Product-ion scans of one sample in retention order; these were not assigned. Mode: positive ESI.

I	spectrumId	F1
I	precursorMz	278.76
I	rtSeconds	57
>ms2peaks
148.84[31]
166.65[100]
192.85[2]
204.58[15]
261.17[4]
278.95[9]

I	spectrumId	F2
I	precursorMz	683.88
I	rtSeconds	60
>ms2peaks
284.62[4]
340.66[3]
342.05[2]
354.74[10]
357.00[2]
357.62[2]
358.39[29]
428.73[100]
444.86[4]
683.69[2]

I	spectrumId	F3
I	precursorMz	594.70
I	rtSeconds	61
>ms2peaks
562.18[25]
594.69[100]

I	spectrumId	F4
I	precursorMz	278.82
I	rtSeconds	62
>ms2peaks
138.42[3]
148.84[66]
149.76[3]
166.62[100]
203.38[3]
204.44[7]
250.99[7]
259.62[2]
261.45[4]
278.84[26]

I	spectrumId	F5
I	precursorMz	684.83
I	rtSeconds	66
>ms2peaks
298.40[2]
354.76[9]
355.77[4]
358.30[16]
359.39[8]
428.77[100]
429.76[26]
444.67[5]

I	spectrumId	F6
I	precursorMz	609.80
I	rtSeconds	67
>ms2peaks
238.53[5]
284.63[17]
298.56[13]
354.74[100]
370.61[8]
372.22[2]
576.72[5]
609.44[2]

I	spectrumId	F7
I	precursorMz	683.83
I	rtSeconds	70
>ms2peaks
284.68[4]
340.75[3]
354.79[12]
358.48[44]
428.74[100]
683.78[2]

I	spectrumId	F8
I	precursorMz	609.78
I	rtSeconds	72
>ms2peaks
238.38[3]
266.79[2]
268.79[3]
284.64[18]
298.54[13]
354.76[100]
370.67[6]
372.51[6]
576.72[4]
592.54[2]

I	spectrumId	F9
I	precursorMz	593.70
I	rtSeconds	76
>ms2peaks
297.61[14]
575.45[5]
593.34[100]

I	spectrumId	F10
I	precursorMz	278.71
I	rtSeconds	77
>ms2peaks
90.59[2]
128.65[4]
148.84[23]
166.62[100]
202.21[2]
204.50[19]
236.41[2]
250.81[6]
260.23[6]
278.89[19]

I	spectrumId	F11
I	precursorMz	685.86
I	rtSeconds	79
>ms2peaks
354.74[10]
355.87[11]
358.44[22]
359.51[13]
360.46[7]
428.81[63]
429.82[100]
430.79[46]
445.63[6]
684.15[7]

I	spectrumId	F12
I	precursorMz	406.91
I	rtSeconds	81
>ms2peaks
148.78[100]
149.79[22]
164.90[30]
166.74[60]
260.43[18]
261.49[26]
278.61[73]
279.84[21]
294.55[21]
388.87[36]

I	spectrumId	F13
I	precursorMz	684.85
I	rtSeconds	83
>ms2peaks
238.27[2]
354.75[9]
355.75[6]
357.92[11]
358.55[16]
359.53[12]
428.73[100]
429.77[53]
444.50[3]
683.14[3]

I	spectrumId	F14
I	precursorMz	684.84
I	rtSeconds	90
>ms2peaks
238.49[4]
284.63[2]
299.40[2]
354.75[11]
355.80[3]
358.36[28]
359.46[10]
428.15[3]
428.78[100]
429.77[41]

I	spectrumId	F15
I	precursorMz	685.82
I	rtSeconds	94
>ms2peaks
298.74[4]
354.87[9]
355.75[12]
356.85[7]
358.52[29]
359.57[22]
360.56[15]
428.79[86]
429.78[100]
430.78[38]

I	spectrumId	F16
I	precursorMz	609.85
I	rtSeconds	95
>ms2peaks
238.61[4]
268.90[3]
284.63[19]
298.51[12]
354.75[100]
370.69[10]
372.22[4]
576.71[5]
592.25[2]
609.83[4]

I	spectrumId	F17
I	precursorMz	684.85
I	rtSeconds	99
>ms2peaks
238.40[2]
267.95[2]
354.65[8]
355.74[3]
357.26[3]
358.45[24]
359.58[8]
428.78[100]
429.74[29]
444.61[5]

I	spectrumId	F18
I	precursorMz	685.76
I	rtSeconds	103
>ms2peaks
354.76[7]
355.76[8]
356.69[3]
358.46[28]
359.59[13]
360.44[6]
428.76[63]
429.76[100]
430.70[16]
445.68[7]

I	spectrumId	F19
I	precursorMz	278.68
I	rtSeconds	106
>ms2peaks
148.88[41]
166.59[100]
182.96[4]
203.90[5]
204.81[17]
222.40[4]
249.69[5]
260.44[6]
261.22[6]
278.71[7]

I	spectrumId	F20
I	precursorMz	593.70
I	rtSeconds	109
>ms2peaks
274.97[20]
298.55[100]
344.39[13]
466.99[8]
537.04[52]
550.12[43]
563.11[73]

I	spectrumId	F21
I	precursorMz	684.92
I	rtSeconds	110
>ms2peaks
284.52[3]
354.73[9]
356.97[2]
358.44[25]
359.40[14]
370.46[3]
428.76[100]
429.73[39]
444.72[3]
683.18[3]

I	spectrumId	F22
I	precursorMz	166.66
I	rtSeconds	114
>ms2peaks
83.73[4]
104.93[12]
112.24[3]
119.74[6]
120.83[5]
138.69[25]
147.99[7]
148.82[100]
149.66[6]
166.92[48]

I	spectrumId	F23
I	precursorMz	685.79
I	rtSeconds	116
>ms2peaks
284.70[5]
354.80[14]
355.72[11]
358.46[17]
359.34[16]
360.48[9]
428.82[61]
429.74[100]
430.80[20]
445.71[6]

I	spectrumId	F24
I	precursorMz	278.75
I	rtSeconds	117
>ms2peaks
148.77[62]
165.91[3]
166.65[100]
204.54[11]
242.77[4]
260.68[7]
278.86[13]

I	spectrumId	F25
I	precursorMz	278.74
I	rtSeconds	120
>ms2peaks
148.85[51]
164.94[3]
166.65[100]
180.53[2]
203.22[3]
204.57[16]
209.66[3]
249.63[2]
259.71[5]
278.97[25]

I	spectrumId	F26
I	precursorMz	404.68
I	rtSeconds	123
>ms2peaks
124.85[11]
126.71[9]
148.94[100]
166.58[45]
258.68[12]
260.38[10]
274.45[21]
278.44[19]
292.71[11]
404.82[19]

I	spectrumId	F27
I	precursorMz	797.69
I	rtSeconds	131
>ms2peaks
428.74[46]
442.09[39]
685.86[25]
763.11[21]
797.43[100]

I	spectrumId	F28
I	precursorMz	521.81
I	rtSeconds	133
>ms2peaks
318.15[8]
380.35[4]
390.63[14]
395.30[9]
409.53[36]
484.97[14]
522.15[100]

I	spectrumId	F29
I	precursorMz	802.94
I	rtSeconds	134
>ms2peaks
501.42[7]
534.33[23]
739.26[13]
778.83[36]
803.33[100]

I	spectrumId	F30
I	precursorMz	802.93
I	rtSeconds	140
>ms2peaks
432.08[20]
451.41[19]
524.50[9]
528.05[9]
652.85[3]
771.54[11]
775.92[7]
784.17[12]
797.20[21]
803.24[100]

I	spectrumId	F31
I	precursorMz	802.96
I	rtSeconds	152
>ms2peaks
501.37[100]
504.96[23]
661.38[14]
788.37[9]
801.17[33]

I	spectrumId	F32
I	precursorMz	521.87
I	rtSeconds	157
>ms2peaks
214.23[100]
297.53[30]
382.25[21]
390.85[74]
394.87[47]
409.68[67]
436.86[22]
467.70[56]
489.00[36]
489.92[20]

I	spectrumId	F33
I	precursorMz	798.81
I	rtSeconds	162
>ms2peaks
455.94[33]
497.81[17]
667.47[14]
687.74[41]
738.06[9]
755.00[100]
799.09[24]

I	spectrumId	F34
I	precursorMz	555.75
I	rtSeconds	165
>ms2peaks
325.93[54]
326.80[24]
327.92[27]
334.93[17]
383.62[17]
450.22[21]
511.46[22]
522.90[22]
539.11[23]
556.12[100]

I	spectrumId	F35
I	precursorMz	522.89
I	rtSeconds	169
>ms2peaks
288.38[8]
297.66[10]
366.47[17]
391.16[13]
395.17[20]
396.69[21]
407.99[8]
409.68[100]
410.66[72]
522.90[36]

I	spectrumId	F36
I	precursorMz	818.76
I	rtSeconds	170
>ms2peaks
254.86[16]
592.48[14]
687.07[8]
717.06[8]
730.41[6]
774.54[27]
786.03[14]
792.75[10]
799.90[8]
818.40[100]

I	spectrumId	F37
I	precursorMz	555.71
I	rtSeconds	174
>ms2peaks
325.18[45]
326.04[24]
326.71[33]
342.89[20]
421.40[38]
436.60[19]
480.10[47]
537.08[100]
538.06[51]
539.09[19]

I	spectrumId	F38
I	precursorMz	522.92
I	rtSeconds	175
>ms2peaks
297.54[4]
390.85[11]
395.42[14]
396.52[9]
404.78[3]
409.65[100]
410.65[35]
415.43[3]
433.86[3]
523.09[10]

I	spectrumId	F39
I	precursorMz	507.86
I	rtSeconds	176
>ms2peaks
282.35[21]
319.62[29]
337.34[49]
381.47[49]
395.69[46]
447.37[20]
478.30[40]
489.34[22]
491.66[20]
508.24[100]

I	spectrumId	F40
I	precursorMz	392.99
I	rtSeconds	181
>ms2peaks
148.90[70]
149.84[31]
166.66[27]
167.66[20]
260.49[40]
261.49[47]
278.09[7]
278.70[48]
279.70[100]
280.52[10]

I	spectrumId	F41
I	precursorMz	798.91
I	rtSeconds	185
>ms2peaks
374.89[28]
441.74[49]
516.81[46]
590.00[67]
649.73[26]
650.41[37]
669.76[34]
737.96[28]
738.79[100]
758.36[27]

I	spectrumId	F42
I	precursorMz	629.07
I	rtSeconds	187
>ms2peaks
242.85[14]
314.79[18]
414.97[28]
433.36[12]
528.09[42]
536.65[100]
575.76[54]
598.25[61]
601.17[24]
610.08[13]

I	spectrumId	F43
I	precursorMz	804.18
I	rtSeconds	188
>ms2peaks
412.97[100]
542.72[7]
574.47[7]
607.78[7]
655.03[9]
662.30[6]
704.09[8]
731.94[9]
767.69[12]
803.82[9]

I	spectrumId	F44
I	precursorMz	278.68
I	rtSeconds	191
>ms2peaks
115.83[10]
142.72[7]
148.76[28]
166.61[100]
204.39[15]
209.89[6]
219.97[6]
250.75[8]
260.74[12]
278.99[87]

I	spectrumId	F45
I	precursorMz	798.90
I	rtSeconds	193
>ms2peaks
439.77[20]
472.45[23]
515.96[20]
574.14[21]
589.83[78]
590.80[27]
722.62[77]
737.84[61]
738.84[100]
798.69[42]

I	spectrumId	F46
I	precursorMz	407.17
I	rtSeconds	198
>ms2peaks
128.37[12]
148.89[15]
224.53[19]
321.72[18]
365.09[12]
374.72[11]
388.80[14]
391.34[24]
393.28[34]
407.02[100]

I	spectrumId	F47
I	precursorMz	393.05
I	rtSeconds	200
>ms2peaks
148.93[100]
149.91[45]
150.91[19]
166.67[38]
167.72[21]
260.51[23]
261.51[41]
278.80[37]
279.66[89]
280.64[24]

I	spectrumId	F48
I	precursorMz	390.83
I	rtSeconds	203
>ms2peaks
112.61[3]
148.89[100]
162.89[4]
166.65[52]
180.59[4]
259.64[3]
260.39[16]
278.62[71]
359.03[3]

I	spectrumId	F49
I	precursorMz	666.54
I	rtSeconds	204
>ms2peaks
435.16[73]
536.65[70]
546.08[69]
552.34[62]
588.15[62]
591.68[38]
607.63[37]
609.96[37]
620.05[41]
622.05[100]

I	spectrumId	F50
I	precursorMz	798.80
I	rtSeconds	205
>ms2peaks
372.44[26]
516.33[37]
534.17[27]
589.78[100]
590.92[41]
713.44[49]
722.54[31]
737.90[90]
739.06[24]
798.68[30]

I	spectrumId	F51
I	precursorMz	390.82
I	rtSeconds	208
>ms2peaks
112.50[5]
148.86[100]
162.91[5]
166.62[60]
180.65[4]
259.26[3]
260.40[21]
278.05[9]
278.66[70]

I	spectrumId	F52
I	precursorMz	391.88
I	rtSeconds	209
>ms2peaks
112.35[6]
148.90[76]
162.92[5]
166.66[38]
180.57[2]
259.78[14]
260.49[37]
277.53[2]
278.63[100]
358.65[3]

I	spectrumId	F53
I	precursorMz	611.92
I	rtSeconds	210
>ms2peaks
286.64[12]
299.17[11]
354.68[100]
355.67[59]
356.75[92]
372.33[19]
387.84[14]
388.49[18]
594.51[11]
611.78[29]

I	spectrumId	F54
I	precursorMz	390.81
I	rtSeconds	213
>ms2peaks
112.55[4]
148.91[100]
163.02[4]
166.65[58]
180.57[3]
259.50[5]
260.37[23]
278.63[91]

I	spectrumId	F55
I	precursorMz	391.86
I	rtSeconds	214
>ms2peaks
112.57[5]
148.89[64]
162.93[4]
166.67[30]
259.50[6]
260.37[44]
278.63[100]
358.73[2]

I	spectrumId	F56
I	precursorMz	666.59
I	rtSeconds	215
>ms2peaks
437.82[35]
442.54[31]
493.43[32]
521.81[100]
534.04[84]
552.80[51]
589.90[63]
593.49[43]
597.47[28]
612.28[56]

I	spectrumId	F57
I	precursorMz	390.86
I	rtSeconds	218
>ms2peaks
112.62[2]
148.86[100]
162.89[3]
166.62[48]
180.61[2]
259.28[2]
260.29[22]
278.63[71]

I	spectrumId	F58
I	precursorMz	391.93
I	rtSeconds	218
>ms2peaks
112.53[8]
148.89[78]
162.77[3]
166.65[32]
259.48[8]
260.43[49]
277.38[2]
278.63[100]
358.56[3]

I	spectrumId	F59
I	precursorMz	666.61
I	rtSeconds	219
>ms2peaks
356.72[82]
470.85[64]
508.93[58]
546.57[33]
561.20[99]
567.26[100]
589.08[67]
601.12[33]
636.84[75]
648.02[31]

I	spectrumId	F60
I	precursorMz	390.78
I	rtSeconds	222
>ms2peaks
112.50[4]
148.91[100]
162.99[2]
165.66[2]
166.61[54]
260.33[20]
278.60[74]

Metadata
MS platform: LCQ Advantage
Sample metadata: run type: medium control; treatment: taurolithocholic acid (TLCA)
Dataset: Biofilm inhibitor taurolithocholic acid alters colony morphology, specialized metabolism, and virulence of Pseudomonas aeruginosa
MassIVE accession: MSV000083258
